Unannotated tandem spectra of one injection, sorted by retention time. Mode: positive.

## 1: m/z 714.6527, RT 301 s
[46.0263,7]
[58.9163,7]
[64.9646,7]
[81.9624,7]
[118.8691,7]
[176.8843,37]
[178.8786,15]
[184.0010,7]
[188.8441,7]
[202.2351,7]
[279.8301,15]
[313.9100,7]
[314.8369,7]
[323.2056,7]
[374.7646,7]
[376.6524,7]
[396.8094,22]
[398.7995,15]
[408.3306,7]
[412.7957,7]
[413.1784,7]
[414.8140,7]
[416.7254,7]
[452.7271,7]
[454.7178,15]
[456.7039,29]
[458.8267,7]
[466.7689,7]
[494.7861,7]
[508.7062,15]
[510.6861,100]
[528.7682,15]
[552.6686,15]
[554.6726,22]
[590.6295,65]
[608.6725,22]

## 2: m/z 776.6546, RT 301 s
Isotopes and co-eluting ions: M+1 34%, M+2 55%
[173.9972,5]
[176.8806,66]
[178.8861,11]
[180.8709,5]
[190.2256,5]
[190.9240,5]
[240.2076,5]
[244.8980,5]
[272.1026,5]
[300.0285,5]
[313.7929,5]
[329.8846,5]
[396.7478,5]
[414.9485,5]
[436.9028,5]
[452.7151,11]
[454.7448,11]
[456.7098,11]
[472.7513,11]
[480.8003,5]
[508.6904,16]
[510.6797,27]
[512.6888,11]
[536.1816,5]
[541.6658,5]
[552.7083,16]
[553.6900,11]
[554.6924,27]
[568.5874,5]
[570.6972,5]
[572.6764,5]
[590.6329,100]
[591.6307,22]
[592.6395,32]
[608.6656,81]
[610.6608,22]

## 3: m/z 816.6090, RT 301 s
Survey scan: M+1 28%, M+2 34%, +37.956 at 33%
[176.8862,31]
[178.8730,10]
[247.1796,10]
[271.2710,10]
[280.7877,10]
[288.7537,10]
[291.1635,10]
[304.9904,10]
[319.2360,10]
[427.0826,10]
[510.6829,20]
[534.7279,20]
[550.7474,10]
[552.5761,10]
[552.7611,20]
[554.7024,20]
[556.6769,10]
[570.7408,10]
[582.6508,10]
[583.5840,10]
[584.6336,10]
[586.6163,10]
[588.7286,10]
[590.7115,20]
[591.6136,10]
[592.6600,20]
[594.6221,31]
[596.7075,10]
[598.7897,10]
[599.1887,10]
[601.7061,10]
[608.6898,10]
[610.6539,10]
[632.7113,20]
[648.5937,100]
[692.6057,41]

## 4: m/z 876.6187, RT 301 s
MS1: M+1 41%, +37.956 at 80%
[138.9261,6]
[176.8806,19]
[590.6364,6]
[592.6327,15]
[594.6323,6]
[610.6886,6]
[612.6663,6]
[638.1492,6]
[646.6052,100]
[648.5973,38]
[655.1025,6]
[659.5921,17]
[660.6139,12]
[670.6174,6]
[683.0594,6]
[690.6135,30]
[692.6204,15]
[708.6233,9]

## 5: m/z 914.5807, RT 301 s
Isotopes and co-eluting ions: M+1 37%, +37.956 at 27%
[67.8841,14]
[176.8824,41]
[178.8768,27]
[194.2512,14]
[216.7587,14]
[225.9984,14]
[252.7588,27]
[305.1991,14]
[321.8679,14]
[322.6980,14]
[372.1845,14]
[431.9495,14]
[459.5133,14]
[476.0571,14]
[476.1829,14]
[481.7314,14]
[566.1504,14]
[567.2812,14]
[572.8143,14]
[592.6327,55]
[629.1848,27]
[631.6477,14]
[634.7279,14]
[646.6160,27]
[648.6116,55]
[688.6612,27]
[690.6357,41]
[692.6168,27]
[710.6524,27]
[728.5519,99]
[729.5574,27]
[730.5561,55]
[730.6929,27]
[746.5779,100]
[748.6030,27]
[790.5884,55]

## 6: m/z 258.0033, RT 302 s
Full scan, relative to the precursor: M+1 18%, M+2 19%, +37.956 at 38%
[70.0667,50]
[78.0235,50]
[98.9775,100]
[160.8595,50]
[165.2110,50]
[181.9461,43]
[182.1983,43]
[183.1005,100]
[185.8262,43]
[186.9044,43]
[189.8595,43]
[194.1044,43]
[197.1432,43]
[197.9116,43]
[198.1469,43]
[200.1142,43]
[201.2351,43]
[202.0793,50]
[207.1188,43]
[210.0048,43]
[211.9277,43]
[214.1081,43]
[217.1292,43]
[220.1945,43]
[220.7788,50]
[221.0545,43]
[222.1005,43]
[223.7750,43]
[225.0656,43]
[226.0745,50]
[226.7893,43]
[228.0291,50]
[228.8426,50]
[230.0241,43]
[230.8753,43]
[231.7987,43]

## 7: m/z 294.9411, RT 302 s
[40.9614,25]
[45.9110,21]
[83.9851,25]
[94.9397,25]
[96.9288,100]
[98.9342,25]
[112.9013,25]
[136.9438,50]
[151.1761,25]
[176.8862,25]
[178.8843,25]
[198.0263,21]
[198.7825,21]
[199.1968,21]
[199.9751,21]
[201.8516,21]
[202.8732,21]
[203.0453,21]
[203.2577,21]
[204.9482,21]
[207.0520,21]
[209.8786,21]
[212.1303,21]
[212.7755,21]
[214.2006,25]
[217.1955,21]
[220.0882,21]
[221.7572,21]
[225.1331,21]
[226.9015,21]
[227.7639,21]
[229.0404,21]
[230.8625,21]
[231.2278,21]
[255.0789,25]
[292.3014,25]

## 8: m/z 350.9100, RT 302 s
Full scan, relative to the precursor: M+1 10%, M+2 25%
[94.9315,75]
[96.9357,25]
[117.9791,25]
[120.0473,25]
[136.9471,50]
[152.8707,25]
[156.0074,25]
[176.8806,100]
[200.0625,25]
[236.9754,21]
[238.2123,21]
[240.7896,21]
[241.1670,21]
[242.9621,21]
[245.9461,21]
[249.1589,21]
[252.9153,50]
[253.9489,21]
[256.3239,21]
[258.1316,21]
[258.9813,21]
[259.9343,21]
[261.1638,21]
[262.1982,21]
[263.0660,21]
[266.7395,21]
[267.8262,21]
[268.8069,25]
[269.8009,21]
[273.0331,21]
[277.9619,21]
[278.8155,21]
[279.9430,21]
[282.8049,21]
[322.2816,25]
[343.7916,25]

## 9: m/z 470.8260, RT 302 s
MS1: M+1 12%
[176.8825,100]
[178.8824,7]

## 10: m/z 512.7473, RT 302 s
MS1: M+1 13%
[41.0595,4]
[108.8717,4]
[136.9405,22]
[176.8844,100]
[178.8787,17]
[180.8728,4]
[181.8684,4]
[194.9610,4]
[218.9533,9]
[234.9310,9]
[256.7471,4]
[261.2547,4]
[270.3021,4]
[297.7495,4]
[308.7745,4]
[314.7971,43]
[316.7975,31]
[316.9326,4]
[370.7734,42]
[388.8267,4]
[414.7569,13]
[456.7100,9]
[457.6685,4]
[472.1007,4]
[477.4903,4]

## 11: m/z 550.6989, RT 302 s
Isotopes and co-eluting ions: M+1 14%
[51.0474,6]
[136.9504,6]
[138.9112,6]
[166.8371,6]
[176.8825,100]
[178.8824,13]
[206.9974,6]
[207.9894,6]
[221.0963,6]
[234.9245,6]
[235.1508,6]
[249.8071,6]
[298.8029,6]
[314.7996,26]
[346.8079,6]
[350.7316,6]
[352.9090,6]
[354.7912,6]
[370.7815,6]
[395.8582,6]
[406.8951,6]
[407.2069,6]
[407.9361,6]
[410.0421,6]
[412.7729,6]
[414.7340,6]
[415.9914,6]
[416.3440,6]
[421.0169,6]
[424.3888,6]
[446.8288,6]
[452.7242,48]
[471.9969,6]
[515.7708,6]
[541.0153,6]
[544.9976,6]

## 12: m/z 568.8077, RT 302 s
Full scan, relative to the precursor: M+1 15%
[176.8825,100]
[178.8787,5]
[214.0670,5]
[240.2338,5]
[274.8661,5]
[275.8011,5]
[299.8192,9]
[313.0988,5]
[314.8046,9]
[316.8101,9]
[333.3089,5]
[350.8948,5]
[359.7027,5]
[370.7788,5]
[372.7650,24]
[391.1580,5]
[403.4043,4]
[406.9574,4]
[407.7743,4]
[407.9474,5]
[409.8543,4]
[412.7872,4]
[413.3871,4]
[414.7483,5]
[417.4976,4]
[418.9950,4]
[419.2309,4]
[447.9227,5]
[452.7093,5]
[455.7074,5]
[457.7618,5]
[458.7215,5]
[491.4875,5]
[535.3424,5]
[537.8687,5]
[564.2394,5]

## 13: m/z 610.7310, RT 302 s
[45.9005,6]
[75.9862,6]
[93.0459,6]
[176.0834,6]
[176.8806,44]
[178.8768,17]
[204.1021,6]
[218.9367,6]
[221.0838,11]
[224.7684,6]
[230.8988,6]
[234.9310,11]
[314.3335,6]
[314.8071,28]
[316.8076,22]
[316.9352,6]
[352.8852,6]
[355.0878,17]
[356.0763,6]
[358.2409,6]
[370.7707,100]
[388.7103,6]
[388.8239,6]
[396.7451,6]
[401.0002,6]
[406.7420,6]
[407.3601,6]
[410.8821,6]
[412.7929,17]
[414.7740,36]
[426.7836,6]
[439.4800,11]
[452.7063,6]
[460.8188,11]
[468.7630,11]
[512.7367,11]

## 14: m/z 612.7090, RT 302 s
[65.9778,7]
[122.8973,7]
[138.9344,7]
[176.8787,84]
[178.8862,13]
[197.1492,7]
[220.9208,13]
[229.8557,7]
[262.9133,7]
[264.3006,7]
[274.9266,7]
[307.9971,7]
[308.6659,7]
[314.8021,13]
[316.7900,20]
[317.7613,7]
[318.8997,20]
[355.0719,7]
[356.8643,20]
[357.0927,7]
[370.7707,41]
[372.7650,27]
[388.7296,7]
[388.8350,7]
[390.7189,7]
[412.7872,20]
[414.7626,20]
[416.8862,20]
[426.8214,7]
[438.9645,7]
[439.6804,7]
[444.7013,20]
[451.3199,13]
[452.7182,100]
[456.6949,7]
[470.7154,20]

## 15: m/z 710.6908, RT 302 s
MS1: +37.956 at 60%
[172.9939,14]
[176.8806,70]
[178.8768,28]
[192.0033,14]
[196.9696,14]
[202.9152,14]
[283.7581,28]
[292.2870,14]
[314.7946,14]
[316.7925,28]
[318.8947,28]
[356.8723,14]
[370.7680,28]
[372.7650,42]
[383.7141,14]
[390.7356,28]
[408.7597,14]
[412.7901,14]
[414.7683,28]
[416.7513,14]
[416.8919,42]
[432.8497,14]
[447.0962,14]
[450.7975,14]
[452.7152,100]
[454.0319,14]
[466.5474,14]
[468.7599,28]
[470.7459,70]
[488.8179,14]
[493.4711,14]
[512.7558,28]
[514.7371,42]
[526.7698,28]
[550.7047,92]
[568.7316,42]

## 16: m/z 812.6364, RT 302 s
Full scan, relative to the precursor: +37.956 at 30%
[176.8844,24]
[270.1242,6]
[338.6592,6]
[341.7751,6]
[353.2338,6]
[361.9638,6]
[367.7407,6]
[370.7571,6]
[373.1803,6]
[375.0369,6]
[454.7179,12]
[456.7130,12]
[494.7925,12]
[496.8015,6]
[508.6842,12]
[509.3532,6]
[510.6957,30]
[522.9609,6]
[525.1454,6]
[526.6505,6]
[550.6915,12]
[552.6952,18]
[554.6860,32]
[556.8063,12]
[584.6439,12]
[590.6296,54]
[592.6533,12]
[606.6737,18]
[608.6692,100]
[626.7302,12]
[646.6018,44]
[650.6786,18]
[652.6841,18]
[688.6245,47]
[706.6196,12]
[714.5655,12]

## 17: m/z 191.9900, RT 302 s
[98.0597,86]
[111.8897,100]
[114.9247,100]
[128.8410,86]
[129.1076,86]
[131.0583,86]
[131.9172,86]
[132.0819,86]
[132.9814,86]
[135.0574,86]
[135.8392,86]
[136.0146,86]
[138.9659,86]
[141.9338,86]
[143.0259,86]
[144.0310,86]
[145.8091,86]
[147.0352,86]
[148.0458,86]
[150.1772,86]
[153.9360,86]
[154.8948,86]
[155.8144,86]
[156.9603,86]
[157.0800,86]
[159.8327,100]
[162.8208,86]
[163.1060,86]
[163.8176,86]
[165.1026,86]
[167.0695,86]
[168.1448,86]
[170.0106,86]
[170.9666,86]
[171.8479,100]
[189.0509,100]

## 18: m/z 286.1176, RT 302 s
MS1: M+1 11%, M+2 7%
[73.0072,50]
[108.9671,100]
[123.0827,50]
[190.7784,43]
[193.7678,50]
[195.0866,43]
[196.2366,43]
[202.8872,43]
[203.0694,43]
[203.2577,43]
[204.2547,43]
[204.8114,50]
[205.2058,43]
[205.9796,43]
[208.0137,43]
[209.0690,43]
[209.1727,43]
[212.7694,43]
[216.1488,43]
[216.7628,43]
[218.0061,43]
[220.0006,43]
[225.7619,43]
[226.1295,43]
[226.8740,43]
[230.7728,43]
[231.1915,43]
[231.8586,43]
[233.1873,43]
[234.8169,43]
[235.9165,43]
[240.1075,50]
[240.9182,50]
[262.7265,50]
[265.8336,50]
[272.9054,50]

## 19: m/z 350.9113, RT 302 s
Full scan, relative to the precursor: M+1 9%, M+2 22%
[94.9315,100]
[136.9438,20]
[138.9410,26]
[176.8844,32]

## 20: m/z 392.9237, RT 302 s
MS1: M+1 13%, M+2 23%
[94.9315,20]
[96.9329,7]
[98.9272,7]
[129.1411,7]
[136.9455,100]
[151.0309,7]
[176.8806,27]
[177.8764,7]
[193.9908,7]
[194.9943,7]
[196.0083,7]
[197.0051,14]
[253.0293,6]
[255.3214,6]
[255.9618,6]
[256.8237,6]
[257.0985,6]
[263.1959,7]
[264.1430,6]
[265.2451,6]
[266.0811,6]
[266.2485,6]
[268.9867,6]
[271.2502,6]
[274.9756,6]
[280.0347,6]
[280.2629,6]
[285.1424,6]
[287.2941,6]
[287.9781,6]
[290.0807,6]
[293.6774,6]
[294.0122,6]
[294.9311,7]
[350.7632,7]
[376.2653,7]

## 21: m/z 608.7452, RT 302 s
[44.9929,8]
[67.0518,7]
[69.0878,7]
[74.9181,7]
[83.0526,8]
[94.9329,24]
[96.9329,16]
[134.9186,8]
[136.9471,16]
[173.1511,8]
[175.0406,8]
[176.8844,94]
[178.8787,24]
[225.9752,8]
[243.2448,8]
[247.8208,8]
[275.9272,8]
[295.9480,8]
[314.8046,100]
[319.2838,8]
[373.6529,8]
[384.4246,8]
[388.7435,8]
[404.8339,8]
[412.7844,99]
[443.2415,7]
[446.8139,8]
[452.7242,24]
[454.7239,24]
[467.4403,8]
[494.9176,8]
[510.6989,8]
[539.5551,8]
[570.7477,8]
[589.8580,8]
[598.9068,8]

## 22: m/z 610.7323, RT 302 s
[50.0482,9]
[106.8633,9]
[154.0145,9]
[176.8825,70]
[178.8843,28]
[186.8064,9]
[190.8580,9]
[206.1592,9]
[211.2572,9]
[218.9471,18]
[234.9202,37]
[245.8910,9]
[272.9936,9]
[281.0705,9]
[314.7996,46]
[316.7975,81]
[316.9251,9]
[323.1628,9]
[330.8222,9]
[355.0931,9]
[356.0895,18]
[370.7680,100]
[372.1223,9]
[373.1830,9]
[388.7352,18]
[388.8627,9]
[390.7328,9]
[400.9945,9]
[407.7119,9]
[412.7701,37]
[414.7941,37]
[415.0489,9]
[420.3107,9]
[426.7952,18]
[454.7239,18]
[456.7130,37]

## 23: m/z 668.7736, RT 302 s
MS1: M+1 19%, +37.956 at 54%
[176.8806,100]
[178.8768,43]
[234.9267,7]
[314.8071,26]
[330.8324,46]
[370.7815,7]
[372.8356,25]
[374.8437,23]
[412.7844,94]
[414.7483,7]
[428.8154,32]
[446.2111,7]
[472.7911,18]
[510.7751,11]

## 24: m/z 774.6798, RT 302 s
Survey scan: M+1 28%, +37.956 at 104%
[176.8825,37]
[178.8824,15]
[305.8919,10]
[316.7925,5]
[317.2905,5]
[370.7707,24]
[372.7650,5]
[412.7701,10]
[414.4650,5]
[414.7970,10]
[416.7714,5]
[432.7679,5]
[452.7332,15]
[454.7119,32]
[456.7250,5]
[459.8690,5]
[468.7599,10]
[470.7429,15]
[472.7453,20]
[474.7611,10]
[507.9681,5]
[508.6842,83]
[510.6957,28]
[550.6915,20]
[552.7018,100]
[554.6992,24]
[568.7249,15]
[570.7242,31]
[572.7371,10]
[590.6433,37]
[591.6411,20]
[592.6328,15]
[606.6564,87]
[608.6727,36]
[650.6750,20]
[652.6769,15]

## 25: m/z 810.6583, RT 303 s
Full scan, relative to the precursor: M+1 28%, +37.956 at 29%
[176.8825,64]
[178.8768,13]
[180.8785,6]
[228.2541,6]
[241.2281,6]
[256.2812,6]
[337.0963,6]
[412.7729,6]
[416.8087,6]
[418.8886,6]
[452.7212,13]
[454.7179,13]
[456.8301,13]
[468.7721,6]
[470.7215,13]
[472.7544,6]
[494.8019,13]
[508.6778,45]
[510.6798,19]
[516.7350,6]
[516.8629,19]
[550.7179,19]
[552.7051,74]
[568.7451,13]
[570.7343,19]
[590.6296,42]
[592.7628,19]
[593.6357,13]
[606.6702,100]
[608.6657,19]
[609.0957,13]
[650.6965,44]
[652.7954,13]
[688.6282,19]
[704.6672,19]
[706.6495,13]

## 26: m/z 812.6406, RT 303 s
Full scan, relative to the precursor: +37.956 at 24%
[95.9324,10]
[136.9504,10]
[176.8806,58]
[178.8824,19]
[180.8785,10]
[217.2452,10]
[284.8576,10]
[398.8080,10]
[452.7212,10]
[454.7059,19]
[456.8211,19]
[494.7925,19]
[508.6810,19]
[510.6798,59]
[512.8067,10]
[516.8469,10]
[528.6488,19]
[550.7509,38]
[552.7084,29]
[554.7158,29]
[556.7997,19]
[564.7036,19]
[568.7283,10]
[590.6296,90]
[591.6376,19]
[592.6362,48]
[606.6564,48]
[608.6692,100]
[610.6680,19]
[616.8305,19]
[646.5983,38]
[650.6714,19]
[652.6805,48]
[688.6135,51]
[690.6063,19]
[706.6570,38]

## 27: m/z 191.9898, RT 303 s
[60.0467,86]
[62.0296,86]
[64.0458,86]
[69.9654,86]
[70.0795,86]
[71.9388,86]
[72.0544,86]
[74.8888,86]
[77.9092,86]
[115.1537,86]
[117.0709,86]
[118.9916,86]
[119.9594,86]
[124.8319,86]
[127.8887,86]
[128.8249,86]
[134.0335,100]
[135.0034,86]
[138.8200,86]
[141.0894,86]
[141.8985,86]
[142.1397,86]
[144.8264,86]
[147.1697,86]
[148.1688,86]
[150.0668,100]
[157.1115,86]
[159.8307,86]
[160.9021,86]
[164.0027,86]
[167.1311,86]
[167.9496,86]
[170.7864,86]
[171.9675,100]
[173.1490,86]
[175.0330,86]

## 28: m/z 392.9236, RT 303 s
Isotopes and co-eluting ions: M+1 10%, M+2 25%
[94.9341,86]
[96.9273,15]
[136.9420,100]
[138.9425,28]
[176.8804,57]
[199.2461,8]
[376.2676,8]

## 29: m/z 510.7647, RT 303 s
[176.8823,100]
[314.7968,65]

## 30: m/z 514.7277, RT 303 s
[94.9341,11]
[136.9437,8]
[176.8785,100]
[178.8803,14]
[192.9077,6]
[218.9468,8]
[220.9122,8]
[234.9264,8]
[274.9217,6]
[314.8017,14]
[316.8072,8]
[318.9019,6]
[370.7621,8]
[372.7727,8]
[416.7422,6]
[452.7207,11]

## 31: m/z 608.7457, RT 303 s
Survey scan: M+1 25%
[94.9287,9]
[108.0286,4]
[136.9453,32]
[162.0468,4]
[176.8767,69]
[178.8860,9]
[225.9813,4]
[234.9264,26]
[235.8622,4]
[258.0071,4]
[303.6907,4]
[313.2502,4]
[314.8017,100]
[330.8141,4]
[332.8981,4]
[352.8795,4]
[412.7896,66]
[452.7207,4]
[454.7293,22]
[459.9438,4]
[502.0931,4]
[510.6983,9]
[595.0706,4]

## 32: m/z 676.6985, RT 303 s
[130.8249,6]
[136.9437,6]
[176.8841,57]
[178.8766,22]
[179.9910,6]
[180.8783,6]
[222.8255,11]
[314.8092,6]
[316.7947,6]
[319.8940,6]
[332.8135,6]
[343.1192,6]
[370.7757,11]
[372.7782,11]
[374.7698,11]
[376.7803,6]
[382.9872,6]
[410.7876,11]
[412.7982,11]
[414.7907,11]
[416.7852,6]
[418.7759,11]
[442.2414,6]
[452.7117,49]
[454.7174,100]
[455.7549,6]
[456.7124,17]
[470.7606,11]
[471.7155,11]
[472.7386,22]
[473.0748,6]
[508.6772,100]
[510.6920,28]
[512.3352,6]
[552.6945,35]
[554.6853,11]

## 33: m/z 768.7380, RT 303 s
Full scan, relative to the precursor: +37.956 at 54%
[176.8823,35]
[178.8803,13]
[234.9221,5]
[314.7992,20]
[330.8295,15]
[332.8237,10]
[370.7729,14]
[372.8433,8]
[374.8323,24]
[376.8239,5]
[412.7782,79]
[414.7736,16]
[428.8208,10]
[430.8166,21]
[452.7147,5]
[454.7174,5]
[468.7503,69]
[470.8185,5]
[472.8303,5]
[474.7911,13]
[508.6804,8]
[510.7491,100]
[512.7584,37]
[526.8015,8]
[528.7774,25]
[529.2009,5]
[550.7007,8]
[566.7252,61]
[572.8036,5]
[608.7517,13]
[610.7367,17]
[626.7928,5]

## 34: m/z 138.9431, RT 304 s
[40.9631,100]
[94.9328,29]

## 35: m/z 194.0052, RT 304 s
[40.0562,17]
[40.9613,100]
[43.0175,17]
[46.0024,17]
[50.9159,17]
[56.0313,17]
[57.9398,17]
[66.9631,17]
[71.0203,17]
[72.0008,17]
[74.0036,20]
[77.9030,17]
[82.0769,20]
[85.0094,17]
[85.8967,17]
[94.9246,20]
[95.9295,20]
[114.0029,20]
[124.1279,17]
[138.9111,17]
[142.0961,17]
[143.0156,17]
[148.8727,17]
[153.1313,17]
[158.0324,17]
[161.1411,17]
[161.8286,17]
[164.8136,17]
[165.9703,17]
[166.9295,20]
[167.9132,17]
[169.1283,17]
[170.1735,17]
[170.8782,17]
[172.8015,17]
[172.9808,17]

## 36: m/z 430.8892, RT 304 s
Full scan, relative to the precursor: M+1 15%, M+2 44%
[136.9453,100]
[234.9221,6]

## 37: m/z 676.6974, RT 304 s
[54.0183,4]
[59.0242,4]
[136.8286,4]
[176.8841,60]
[178.8841,18]
[180.8878,4]
[202.8689,4]
[209.2680,4]
[219.8336,4]
[222.8444,4]
[225.1813,4]
[234.9006,4]
[236.0824,4]
[314.7793,4]
[316.7972,9]
[330.2112,4]
[330.8192,4]
[361.0442,4]
[370.7675,9]
[372.7673,9]
[374.7806,13]
[376.7476,4]
[414.7650,4]
[416.7709,9]
[418.7702,4]
[423.0547,4]
[452.7117,48]
[453.2920,4]
[454.7114,93]
[456.7155,9]
[470.7332,13]
[472.7508,13]
[474.7636,4]
[508.6836,100]
[510.7015,22]
[552.7078,30]

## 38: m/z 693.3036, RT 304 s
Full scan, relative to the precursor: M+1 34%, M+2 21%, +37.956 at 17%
[176.8823,9]
[178.8766,2]
[372.7646,1]
[454.7204,1]
[619.2755,1]
[631.2587,4]
[649.2662,29]
[675.2870,3]
[693.2968,100]

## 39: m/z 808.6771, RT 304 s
[176.8823,20]
[178.8785,18]
[234.9350,7]
[414.7822,7]
[452.7087,15]
[468.7563,7]
[470.7393,11]
[508.6772,7]
[512.7679,11]
[514.7461,11]
[550.6942,100]
[552.7012,7]
[566.7285,25]
[568.7242,46]
[591.6335,11]
[592.6356,11]
[593.6453,7]
[606.6868,18]
[610.7471,11]
[612.8676,7]
[624.7362,7]
[631.2728,7]
[648.6826,44]
[649.2733,27]
[650.6743,7]
[666.7102,18]
[675.2870,7]
[693.3153,88]

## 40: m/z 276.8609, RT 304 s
[176.8824,100]
[178.8824,26]

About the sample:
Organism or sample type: Homo sapiens
MS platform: ABI Sciex 6600 TripleTOF
Sample: material: breast cancer cells; strain: MCF-7; genotype: wild type; chromatography: Reversed phase; ACQUITY UPLC BEH Amide (100 x 2.1mm,1.7um)
Data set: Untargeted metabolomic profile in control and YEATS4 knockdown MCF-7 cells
